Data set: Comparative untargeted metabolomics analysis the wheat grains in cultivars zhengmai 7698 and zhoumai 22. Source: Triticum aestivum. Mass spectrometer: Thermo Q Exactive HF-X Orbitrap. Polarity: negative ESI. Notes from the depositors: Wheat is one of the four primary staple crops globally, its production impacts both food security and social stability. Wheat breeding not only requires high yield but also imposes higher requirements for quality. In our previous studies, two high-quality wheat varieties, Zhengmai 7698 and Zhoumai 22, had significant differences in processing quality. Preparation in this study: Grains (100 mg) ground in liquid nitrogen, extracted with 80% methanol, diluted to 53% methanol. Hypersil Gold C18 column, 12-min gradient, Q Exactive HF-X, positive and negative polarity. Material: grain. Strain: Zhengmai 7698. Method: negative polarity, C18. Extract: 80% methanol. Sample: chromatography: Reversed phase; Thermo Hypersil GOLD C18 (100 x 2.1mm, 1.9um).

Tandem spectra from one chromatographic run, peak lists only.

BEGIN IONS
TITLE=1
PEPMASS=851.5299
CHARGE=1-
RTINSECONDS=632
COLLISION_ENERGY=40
78.9582 66
200.0100 52
239.0117 50
271.2297 58
281.2502 51
300.9639 100
301.0076 88
302.7864 49
317.9044 52
END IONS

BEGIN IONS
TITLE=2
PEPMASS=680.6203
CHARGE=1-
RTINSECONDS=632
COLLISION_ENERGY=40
201.8347 4
223.2089 9
253.2202 11
300.9841 8
337.3481 28
365.3461 4
381.3418 4
383.3534 19
426.3939 5
680.6207 100
END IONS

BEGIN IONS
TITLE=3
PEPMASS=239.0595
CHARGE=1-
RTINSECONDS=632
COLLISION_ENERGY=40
74.9896 6
91.0210 8
102.9557 21
149.0085 3
206.9966 2
222.9929 3
223.0048 4
223.0281 100
239.0634 3
END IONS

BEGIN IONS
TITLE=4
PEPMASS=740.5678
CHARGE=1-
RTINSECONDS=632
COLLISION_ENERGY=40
59.0130 5
71.0131 4
78.9578 17
140.0123 6
152.9969 5
279.2008 4
279.2330 99
281.2486 100
300.9739 5
301.0156 4
END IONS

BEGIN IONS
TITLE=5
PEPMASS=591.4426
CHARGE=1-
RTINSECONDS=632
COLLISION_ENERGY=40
112.9847 42
114.9905 11
133.0286 33
180.9745 8
248.9646 16
250.9686 12
300.9953 39
316.9540 10
576.4183 24
591.4439 100
END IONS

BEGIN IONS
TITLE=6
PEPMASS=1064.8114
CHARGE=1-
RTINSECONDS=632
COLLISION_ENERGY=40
290.8085 19
300.9717 100
301.0153 69
443.2821 22
661.9052 19
710.1760 58
711.8944 23
END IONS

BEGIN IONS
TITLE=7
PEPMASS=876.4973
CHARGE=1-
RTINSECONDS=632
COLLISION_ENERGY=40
87.8697 24
123.1545 22
300.9747 100
301.0163 51
710.2291 49
END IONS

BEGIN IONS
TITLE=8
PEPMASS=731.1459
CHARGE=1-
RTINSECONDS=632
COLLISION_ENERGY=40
78.9587 36
152.9964 32
255.2368 44
300.9832 100
384.8148 28
387.1446 26
END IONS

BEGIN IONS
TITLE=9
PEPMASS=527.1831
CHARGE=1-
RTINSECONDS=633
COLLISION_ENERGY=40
108.0148 12
112.9846 100
180.9741 15
255.2335 75
300.9718 12
301.0061 20
323.2208 60
391.2235 20
459.3550 27
488.3807 11
END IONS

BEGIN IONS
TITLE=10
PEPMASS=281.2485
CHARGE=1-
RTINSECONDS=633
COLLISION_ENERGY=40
240.9888 1
260.9994 1
281.2486 100
END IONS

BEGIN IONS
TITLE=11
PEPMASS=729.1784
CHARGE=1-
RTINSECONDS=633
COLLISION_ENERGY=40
74.0869 14
113.0671 15
226.9828 17
300.9757 100
301.0176 34
376.3160 16
711.0264 32
END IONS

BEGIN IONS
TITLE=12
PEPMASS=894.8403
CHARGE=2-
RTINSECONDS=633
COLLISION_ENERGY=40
123.2350 23
135.6097 22
221.1922 25
224.7903 24
298.5411 25
300.9756 100
711.7755 37
750.6183 24
END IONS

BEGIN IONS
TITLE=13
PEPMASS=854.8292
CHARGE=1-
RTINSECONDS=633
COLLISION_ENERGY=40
175.0743 12
213.7932 15
260.1389 13
300.9832 100
615.0769 14
710.9015 28
END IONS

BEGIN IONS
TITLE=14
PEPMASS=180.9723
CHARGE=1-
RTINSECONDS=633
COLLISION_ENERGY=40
101.0235 2
112.9846 100
149.0087 11
END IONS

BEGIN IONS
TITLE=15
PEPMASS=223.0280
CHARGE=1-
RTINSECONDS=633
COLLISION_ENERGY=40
74.9896 8
93.0002 2
149.0086 7
150.9901 1
206.9966 4
223.0279 100
END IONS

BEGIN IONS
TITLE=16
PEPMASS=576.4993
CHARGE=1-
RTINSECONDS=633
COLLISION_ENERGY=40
133.0296 80
255.2352 34
279.2368 99
300.9674 60
301.0080 100
320.2623 45
322.2789 41
334.2779 59
424.2253 30
561.3890 50
END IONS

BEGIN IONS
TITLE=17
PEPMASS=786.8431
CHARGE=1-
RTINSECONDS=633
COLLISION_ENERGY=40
57.9732 18
130.8580 19
138.1502 18
188.8812 19
246.8762 19
251.8714 20
279.2368 29
300.9645 54
301.0082 100
710.7595 41
END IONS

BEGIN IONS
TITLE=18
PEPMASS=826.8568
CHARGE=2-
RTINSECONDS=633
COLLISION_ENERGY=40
168.0428 4
221.6673 8
221.6885 5
277.2182 7
278.2190 5
279.2329 94
280.2359 9
281.2437 5
301.0048 10
766.5383 100
END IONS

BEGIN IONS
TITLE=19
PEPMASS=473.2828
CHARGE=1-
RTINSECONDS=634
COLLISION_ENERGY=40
205.1592 13
300.9877 3
457.2521 6
473.2827 100
END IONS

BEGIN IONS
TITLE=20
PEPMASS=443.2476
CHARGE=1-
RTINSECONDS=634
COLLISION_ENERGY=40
102.9558 31
112.9847 8
159.0849 3
170.9453 4
238.9315 12
301.0012 6
359.1539 100
427.2167 48
443.2479 21
END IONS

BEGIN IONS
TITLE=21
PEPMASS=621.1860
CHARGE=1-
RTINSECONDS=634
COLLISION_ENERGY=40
53.9197 14
112.9846 87
248.9647 19
281.2526 48
300.9864 100
349.2417 51
382.8070 14
417.2265 14
538.5083 16
550.7697 16
END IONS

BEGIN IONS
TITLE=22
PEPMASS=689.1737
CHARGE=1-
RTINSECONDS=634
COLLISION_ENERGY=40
112.9853 55
143.8187 14
281.2515 24
300.9832 100
329.3471 17
349.2415 23
442.7224 16
601.1304 14
END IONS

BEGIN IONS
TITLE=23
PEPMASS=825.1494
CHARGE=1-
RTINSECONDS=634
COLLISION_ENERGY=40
60.9020 8
78.9583 13
112.9856 15
277.2180 73
279.2332 100
300.9672 26
301.0084 47
338.2988 10
711.0054 22
END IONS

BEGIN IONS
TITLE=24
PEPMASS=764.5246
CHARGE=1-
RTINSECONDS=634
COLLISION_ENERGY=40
73.9425 7
78.9583 13
277.2177 80
279.2331 100
300.9965 46
711.7540 15
END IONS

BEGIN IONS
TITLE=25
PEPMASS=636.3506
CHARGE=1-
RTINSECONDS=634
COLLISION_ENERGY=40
56.8927 14
59.9717 12
112.9850 31
220.1201 13
300.9953 100
END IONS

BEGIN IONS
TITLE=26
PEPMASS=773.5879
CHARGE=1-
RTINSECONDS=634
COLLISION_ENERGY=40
88.0778 25
140.9251 27
205.1611 45
300.9457 34
301.0013 100
710.5272 30
END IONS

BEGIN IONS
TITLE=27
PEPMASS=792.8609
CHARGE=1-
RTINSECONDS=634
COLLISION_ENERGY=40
96.8896 15
153.0044 16
216.8768 100
300.9828 31
END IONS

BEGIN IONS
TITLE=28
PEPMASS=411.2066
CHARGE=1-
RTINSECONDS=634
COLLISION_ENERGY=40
90.9709 4
118.9651 6
146.9621 4
160.9762 10
301.0051 8
361.1750 3
379.1849 4
381.1961 15
383.2167 4
411.2067 100
END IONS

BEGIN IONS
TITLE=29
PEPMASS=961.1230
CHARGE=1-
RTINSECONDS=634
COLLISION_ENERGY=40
112.9854 20
159.1819 14
300.9790 100
561.0724 16
710.0090 32
END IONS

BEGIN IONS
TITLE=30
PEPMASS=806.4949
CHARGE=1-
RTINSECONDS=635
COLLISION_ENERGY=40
279.2363 37
300.9725 100
301.0155 60
564.3688 25
710.1630 47
END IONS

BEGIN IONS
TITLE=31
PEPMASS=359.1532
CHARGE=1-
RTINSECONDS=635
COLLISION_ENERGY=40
112.9847 7
154.9744 2
215.1329 3
215.1737 5
215.2099 1
222.9634 3
277.0788 2
290.9877 1
357.1424 2
359.1536 100
END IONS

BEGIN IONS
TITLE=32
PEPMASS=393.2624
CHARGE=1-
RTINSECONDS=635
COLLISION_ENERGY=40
89.0233 42
257.2437 6
281.2887 24
300.9760 34
301.0172 13
312.9978 8
325.2742 100
393.2645 87
END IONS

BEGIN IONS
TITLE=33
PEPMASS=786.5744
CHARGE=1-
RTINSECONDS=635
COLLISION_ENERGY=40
110.1055 29
165.9404 28
279.2357 36
300.9709 100
301.0141 88
710.1588 73
720.0870 31
END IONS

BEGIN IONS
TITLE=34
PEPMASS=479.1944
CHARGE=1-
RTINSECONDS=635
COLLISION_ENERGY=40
146.9603 25
160.9767 7
174.9551 27
206.8996 8
300.9952 41
351.2049 9
381.1991 10
383.2149 7
411.2068 100
419.0762 6
END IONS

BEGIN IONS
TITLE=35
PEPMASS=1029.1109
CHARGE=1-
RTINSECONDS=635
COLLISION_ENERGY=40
112.9857 13
300.9778 100
301.0207 29
451.7273 12
463.0393 12
582.5488 12
596.5023 12
611.3207 12
711.9062 39
879.7070 14
END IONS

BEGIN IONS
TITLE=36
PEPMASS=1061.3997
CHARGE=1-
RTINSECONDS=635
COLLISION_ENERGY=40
112.9857 9
145.0861 6
214.0737 100
279.2379 7
281.2525 18
300.9887 27
END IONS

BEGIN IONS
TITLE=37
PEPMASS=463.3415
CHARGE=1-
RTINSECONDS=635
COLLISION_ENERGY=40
130.9834 14
146.9388 14
214.0354 20
214.0740 41
300.9971 15
349.3485 32
367.2390 17
395.2303 38
395.3522 100
463.3361 37
END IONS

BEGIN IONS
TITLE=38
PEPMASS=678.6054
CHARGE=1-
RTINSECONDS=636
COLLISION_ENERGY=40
60.9950 18
99.0304 21
215.2502 18
295.0919 20
300.9716 36
301.0141 27
335.3351 28
678.6030 100
END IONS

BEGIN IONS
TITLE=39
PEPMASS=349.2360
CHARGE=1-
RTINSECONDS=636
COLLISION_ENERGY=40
213.9126 5
281.2487 100
349.2363 57
END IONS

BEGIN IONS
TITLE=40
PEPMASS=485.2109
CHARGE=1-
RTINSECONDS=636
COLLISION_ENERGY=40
112.9845 83
180.9723 6
281.2162 3
281.2487 77
300.9681 2
301.0101 3
349.1888 3
349.2361 100
417.2310 4
END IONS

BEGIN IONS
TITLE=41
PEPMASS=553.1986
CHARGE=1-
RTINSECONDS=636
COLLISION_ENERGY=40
112.9844 100
180.9723 11
248.9607 6
281.2485 51
300.9678 4
301.0125 5
349.1880 3
349.2360 67
417.2247 9
485.2211 3
END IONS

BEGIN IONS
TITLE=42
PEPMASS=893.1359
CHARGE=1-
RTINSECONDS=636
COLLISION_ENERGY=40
83.9719 12
95.9729 11
112.9854 16
215.8760 100
300.9768 21
301.0135 20
783.4343 13
END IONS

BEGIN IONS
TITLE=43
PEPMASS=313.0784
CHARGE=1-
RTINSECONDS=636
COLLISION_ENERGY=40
74.9896 29
91.0209 100
93.0009 10
94.1318 3
176.9604 3
214.8841 40
272.9961 5
297.0505 3
299.0312 4
300.9777 8
END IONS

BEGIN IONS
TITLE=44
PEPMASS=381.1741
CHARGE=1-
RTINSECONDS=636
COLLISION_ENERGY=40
99.9247 40
100.9333 6
115.9207 18
116.9275 78
149.0970 5
300.9715 15
301.0132 7
335.3351 6
367.2387 8
381.1795 100
END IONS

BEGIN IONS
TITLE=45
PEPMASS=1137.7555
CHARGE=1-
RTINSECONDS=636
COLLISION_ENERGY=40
255.2366 36
279.2357 20
300.9485 21
301.0071 58
712.4960 20
788.0953 13
833.5154 100
886.5138 13
991.6644 14
END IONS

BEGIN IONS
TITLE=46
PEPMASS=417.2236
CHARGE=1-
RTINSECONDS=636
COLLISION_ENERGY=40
112.9845 59
281.2161 4
281.2486 87
300.9740 5
301.0164 3
349.1888 3
349.2362 100
END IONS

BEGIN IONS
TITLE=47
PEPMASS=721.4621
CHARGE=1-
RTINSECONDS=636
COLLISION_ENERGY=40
54.9066 8
74.0341 8
112.9852 17
255.2370 10
281.2486 100
300.9805 23
349.2363 82
379.3143 8
479.7486 9
585.4956 24
END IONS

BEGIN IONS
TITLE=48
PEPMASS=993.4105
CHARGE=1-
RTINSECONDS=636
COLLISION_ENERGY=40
71.9889 28
80.8861 29
93.9319 27
281.2517 38
300.9739 100
301.0147 67
315.6811 34
349.2411 32
363.2546 31
573.4879 33
END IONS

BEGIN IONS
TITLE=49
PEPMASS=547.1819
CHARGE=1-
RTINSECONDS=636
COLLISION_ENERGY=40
146.9601 33
160.9778 9
174.9549 58
248.1827 9
300.9661 16
301.0083 32
397.4238 7
411.2074 100
479.2058 8
END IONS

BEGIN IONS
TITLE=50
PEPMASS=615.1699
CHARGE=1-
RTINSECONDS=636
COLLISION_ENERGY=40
70.9471 21
79.0813 22
174.9565 41
208.2180 20
300.9711 39
411.2133 100
END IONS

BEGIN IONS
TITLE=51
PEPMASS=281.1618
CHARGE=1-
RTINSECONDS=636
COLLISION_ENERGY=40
281.1545 1
281.1797 1
281.2001 3
281.2161 5
281.2487 100
END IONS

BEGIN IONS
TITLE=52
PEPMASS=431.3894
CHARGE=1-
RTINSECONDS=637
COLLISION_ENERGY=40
122.0367 2
130.9823 3
158.9778 5
226.9659 3
282.9969 2
300.9902 9
347.1558 2
361.1505 1
389.3812 5
431.3903 100
END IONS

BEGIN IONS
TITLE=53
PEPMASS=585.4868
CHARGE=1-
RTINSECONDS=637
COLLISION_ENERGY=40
65.0567 2
281.2486 100
300.9854 6
585.4870 79
END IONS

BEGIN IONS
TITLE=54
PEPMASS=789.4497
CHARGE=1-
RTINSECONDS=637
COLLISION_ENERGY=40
79.9447 13
112.9856 44
281.2489 80
300.9967 80
349.2360 100
503.7119 17
585.4929 18
667.2773 15
690.9164 14
711.3192 28
END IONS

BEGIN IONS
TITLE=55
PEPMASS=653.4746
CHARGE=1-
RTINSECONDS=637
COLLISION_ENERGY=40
281.2489 100
300.9621 12
301.0035 37
349.2363 80
585.4854 39
END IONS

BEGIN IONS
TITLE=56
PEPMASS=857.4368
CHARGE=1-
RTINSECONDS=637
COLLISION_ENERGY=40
112.9853 21
159.1539 14
233.2131 14
281.2516 24
300.9608 21
301.0023 100
313.2336 15
349.2391 21
351.1780 15
710.9942 41
END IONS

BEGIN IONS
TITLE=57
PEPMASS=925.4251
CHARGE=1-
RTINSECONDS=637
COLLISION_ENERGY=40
89.8640 35
112.9849 48
300.9820 100
301.0170 41
426.6772 43
END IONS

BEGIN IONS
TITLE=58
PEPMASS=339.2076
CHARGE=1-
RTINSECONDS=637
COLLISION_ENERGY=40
74.0663 3
129.8903 3
183.0139 9
262.2393 4
281.2487 24
298.9982 6
300.9727 13
301.0152 8
318.9847 3
339.2054 100
END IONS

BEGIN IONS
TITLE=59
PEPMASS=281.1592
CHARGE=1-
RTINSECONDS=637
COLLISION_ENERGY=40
281.1785 1
281.1992 3
281.2161 4
281.2487 100
END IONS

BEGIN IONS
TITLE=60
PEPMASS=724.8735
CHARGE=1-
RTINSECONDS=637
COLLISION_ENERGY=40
63.8850 12
112.9852 33
178.0009 13
279.1152 13
300.9980 100
448.2421 14
468.5273 14
642.7349 16
710.2007 25
END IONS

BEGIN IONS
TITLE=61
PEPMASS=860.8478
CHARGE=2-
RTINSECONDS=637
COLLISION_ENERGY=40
213.7181 100
213.7430 10
241.0129 14
279.2332 21
280.2384 11
281.2487 14
301.0021 26
578.1575 7
915.7342 7
976.0670 7
END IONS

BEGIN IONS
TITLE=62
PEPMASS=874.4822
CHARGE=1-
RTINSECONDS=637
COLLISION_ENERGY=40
300.9658 43
301.0068 100
311.1554 19
416.9277 22
710.1764 30
END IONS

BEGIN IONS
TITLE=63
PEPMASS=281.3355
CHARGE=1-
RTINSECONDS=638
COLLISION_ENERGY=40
281.1591 1
281.1778 1
281.1992 3
281.2163 4
281.2487 100
END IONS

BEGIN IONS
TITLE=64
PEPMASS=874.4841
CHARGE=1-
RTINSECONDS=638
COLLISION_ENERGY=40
187.8125 19
300.9781 100
332.8563 22
405.2902 21
492.8032 20
571.7709 23
711.0374 29
729.0269 23
END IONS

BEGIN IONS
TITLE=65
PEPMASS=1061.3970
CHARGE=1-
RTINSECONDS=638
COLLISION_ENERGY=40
219.1828 13
278.7556 15
281.2520 45
300.9855 100
485.2239 18
529.7224 15
546.9377 15
710.4851 26
741.1944 17
END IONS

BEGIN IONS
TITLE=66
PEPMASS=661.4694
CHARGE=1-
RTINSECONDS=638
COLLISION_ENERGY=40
63.9266 11
133.0293 26
175.0419 37
300.9933 100
587.4346 13
590.0959 12
661.4691 96
END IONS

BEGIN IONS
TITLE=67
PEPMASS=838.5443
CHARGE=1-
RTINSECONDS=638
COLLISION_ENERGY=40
88.8660 21
182.9071 21
182.9297 24
249.9158 23
272.7111 25
300.9358 27
300.9965 100
421.7189 24
501.7711 22
END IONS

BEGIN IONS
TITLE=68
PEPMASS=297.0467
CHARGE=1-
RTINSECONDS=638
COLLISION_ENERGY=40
92.9275 12
149.0088 46
160.9771 17
215.0412 24
215.0677 37
228.9919 10
256.9884 17
264.9892 22
281.0200 11
297.0475 100
END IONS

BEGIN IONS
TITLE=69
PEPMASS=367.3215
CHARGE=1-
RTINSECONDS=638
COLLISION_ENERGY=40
137.8207 6
240.9904 8
301.0003 14
367.3199 100
END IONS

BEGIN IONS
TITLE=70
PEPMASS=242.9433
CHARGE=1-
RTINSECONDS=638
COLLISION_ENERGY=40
118.9652 11
146.9602 66
160.9778 3
174.9306 3
174.9554 100
202.9954 2
END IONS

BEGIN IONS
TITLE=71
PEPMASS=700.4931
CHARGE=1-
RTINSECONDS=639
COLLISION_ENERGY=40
71.9579 5
78.9579 28
152.9950 41
166.9547 5
241.2172 100
300.9988 41
323.1440 5
470.4374 5
655.2559 6
700.4946 53
END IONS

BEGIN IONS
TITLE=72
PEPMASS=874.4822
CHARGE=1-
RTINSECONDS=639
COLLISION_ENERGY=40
71.0614 20
300.9655 64
301.0103 100
710.7104 31
751.0073 21
END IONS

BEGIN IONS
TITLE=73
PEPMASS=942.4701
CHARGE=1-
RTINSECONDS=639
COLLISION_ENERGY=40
300.9713 100
301.0157 73
712.1050 41
738.5186 27
END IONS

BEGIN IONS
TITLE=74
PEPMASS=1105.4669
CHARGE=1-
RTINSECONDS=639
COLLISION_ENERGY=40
78.1594 16
141.3790 12
181.4689 17
300.9775 100
710.5262 41
END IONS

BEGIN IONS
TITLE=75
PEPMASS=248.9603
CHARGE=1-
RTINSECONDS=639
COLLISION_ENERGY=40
112.9845 100
180.9726 4
END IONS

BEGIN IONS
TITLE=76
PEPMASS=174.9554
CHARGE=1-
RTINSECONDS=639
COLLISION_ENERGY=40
118.9651 31
146.9602 100
160.9760 6
174.9554 16
END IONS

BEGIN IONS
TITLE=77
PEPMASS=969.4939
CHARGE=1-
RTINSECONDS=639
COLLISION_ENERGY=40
72.8956 16
74.0127 19
143.0827 20
273.7110 20
300.9658 32
301.0070 100
354.0050 22
476.5561 20
710.2416 41
833.5339 44
END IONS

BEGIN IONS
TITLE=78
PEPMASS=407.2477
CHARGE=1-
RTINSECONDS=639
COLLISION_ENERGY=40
102.9565 5
147.0846 6
300.9641 4
301.0063 12
321.1439 3
339.2108 8
339.2942 5
363.1851 100
363.3662 3
407.2470 12
END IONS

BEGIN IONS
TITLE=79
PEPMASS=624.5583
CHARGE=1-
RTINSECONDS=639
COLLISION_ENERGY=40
74.9601 9
222.8468 9
281.2872 20
300.9951 67
306.7123 11
476.4569 11
538.1823 11
605.6541 11
614.3872 12
624.5560 100
END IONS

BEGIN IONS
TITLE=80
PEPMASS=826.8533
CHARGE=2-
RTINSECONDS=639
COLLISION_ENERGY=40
221.6708 8
277.2162 12
278.2204 12
279.2329 74
280.2360 16
281.2444 10
300.9505 7
301.0088 11
765.5296 4
766.5361 100
END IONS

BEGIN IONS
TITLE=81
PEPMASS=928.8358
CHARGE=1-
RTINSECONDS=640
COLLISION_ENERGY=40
70.8765 24
258.2661 24
271.0877 27
300.9745 100
301.0155 46
464.2458 26
480.0371 26
END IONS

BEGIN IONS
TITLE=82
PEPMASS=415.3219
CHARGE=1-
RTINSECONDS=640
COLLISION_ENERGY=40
81.0334 25
110.9749 2
123.0441 84
415.3221 100
END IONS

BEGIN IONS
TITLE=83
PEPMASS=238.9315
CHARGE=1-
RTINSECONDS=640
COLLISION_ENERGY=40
74.9895 5
91.0209 8
102.9557 33
112.9857 2
149.0104 2
216.7792 4
222.9929 3
223.0050 4
223.0280 100
END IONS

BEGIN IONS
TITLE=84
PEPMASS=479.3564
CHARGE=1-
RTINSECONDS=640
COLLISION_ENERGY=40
146.9619 6
160.9775 3
174.9574 8
206.8987 4
300.9922 23
337.1901 7
351.2042 6
411.2062 27
411.3536 4
479.3568 100
END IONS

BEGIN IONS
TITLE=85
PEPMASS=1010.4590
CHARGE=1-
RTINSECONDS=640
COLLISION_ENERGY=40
278.3223 22
300.9878 100
301.0491 22
301.1050 21
465.6545 20
656.1653 25
710.9320 24
932.9051 25
END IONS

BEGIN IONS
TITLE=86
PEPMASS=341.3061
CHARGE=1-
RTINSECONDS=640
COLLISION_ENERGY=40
59.0129 4
71.0133 3
89.0237 5
119.0348 3
216.9906 3
252.9915 4
283.2320 3
283.2645 100
300.9943 19
341.3064 69
END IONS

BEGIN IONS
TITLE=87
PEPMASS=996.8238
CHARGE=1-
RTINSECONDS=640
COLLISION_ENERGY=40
92.0191 14
95.0565 17
102.8482 14
297.8346 15
301.0041 100
407.4268 19
410.9275 16
710.9329 26
END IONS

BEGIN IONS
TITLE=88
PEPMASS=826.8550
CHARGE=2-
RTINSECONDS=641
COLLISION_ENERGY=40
221.6638 8
221.6848 10
277.2173 13
278.2193 10
279.2328 76
280.2366 16
281.2450 6
300.9704 7
301.0140 8
766.5349 100
END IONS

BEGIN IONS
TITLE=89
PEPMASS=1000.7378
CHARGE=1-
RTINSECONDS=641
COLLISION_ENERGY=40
78.9579 15
95.1052 3
203.9564 3
279.2330 100
300.9956 19
434.4373 3
542.6606 3
710.3924 5
740.6650 3
1000.7397 67
END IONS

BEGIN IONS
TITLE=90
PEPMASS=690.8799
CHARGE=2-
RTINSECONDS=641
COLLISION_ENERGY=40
102.3653 11
112.9839 12
146.0082 11
204.6657 10
214.9423 30
214.9673 100
300.9885 33
318.4341 11
588.1888 10
1109.2933 11
END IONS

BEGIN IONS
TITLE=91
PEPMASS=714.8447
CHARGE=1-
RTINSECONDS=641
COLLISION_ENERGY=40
78.9584 25
152.9964 32
234.1412 13
255.2334 100
279.2365 17
300.9962 72
361.7269 14
462.7538 14
693.3796 15
711.2507 28
END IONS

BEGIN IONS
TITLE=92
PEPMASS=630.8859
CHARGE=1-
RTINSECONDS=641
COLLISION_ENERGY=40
86.9490 11
105.1357 12
118.9798 14
159.1133 13
234.7314 13
300.9955 100
347.8787 12
351.7483 13
465.1883 14
492.4135 15
END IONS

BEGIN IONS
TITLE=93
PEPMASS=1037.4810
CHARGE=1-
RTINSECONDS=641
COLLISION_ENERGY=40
300.9742 100
301.0281 42
324.0767 29
472.2690 36
833.5351 37
1029.8433 33
END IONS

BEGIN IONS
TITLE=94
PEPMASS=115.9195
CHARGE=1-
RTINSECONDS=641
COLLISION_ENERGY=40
50.2184 8
58.9616 10
62.4117 19
99.9248 18
110.4935 8
115.9196 100
END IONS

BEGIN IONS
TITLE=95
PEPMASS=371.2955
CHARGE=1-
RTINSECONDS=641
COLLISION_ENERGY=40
81.0339 1
112.9845 3
122.0376 2
135.0457 2
149.0097 1
214.2045 8
223.0281 3
300.9936 2
329.2843 2
371.2956 100
END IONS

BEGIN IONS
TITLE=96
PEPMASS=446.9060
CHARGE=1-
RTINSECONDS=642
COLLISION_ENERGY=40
118.9662 4
146.9602 45
174.9308 3
174.9554 100
225.0107 4
242.9433 43
300.9953 7
310.9352 7
END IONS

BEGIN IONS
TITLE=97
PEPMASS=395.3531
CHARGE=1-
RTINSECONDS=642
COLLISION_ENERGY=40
102.9474 9
146.9376 10
190.9285 14
300.9745 4
349.3476 31
349.3933 2
351.3283 4
355.0007 3
377.3426 3
395.3543 100
END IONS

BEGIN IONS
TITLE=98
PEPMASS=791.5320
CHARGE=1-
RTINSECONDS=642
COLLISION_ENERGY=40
74.9763 10
279.2334 51
300.9983 100
335.7985 10
427.9818 11
583.7604 12
629.0387 12
710.9419 29
772.0351 12
789.2780 12
END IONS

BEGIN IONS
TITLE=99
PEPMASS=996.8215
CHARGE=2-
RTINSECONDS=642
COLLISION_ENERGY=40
146.2472 16
157.1289 17
199.5721 15
218.5475 100
227.5272 15
300.9937 23
892.2853 19
978.1245 19
END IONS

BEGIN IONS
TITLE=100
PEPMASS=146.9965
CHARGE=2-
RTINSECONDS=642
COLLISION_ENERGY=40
77.7019 63
127.5193 43
137.5087 44
143.1226 50
218.5142 76
218.5522 100
221.6508 92
221.6723 99
225.6690 50
272.1849 56
END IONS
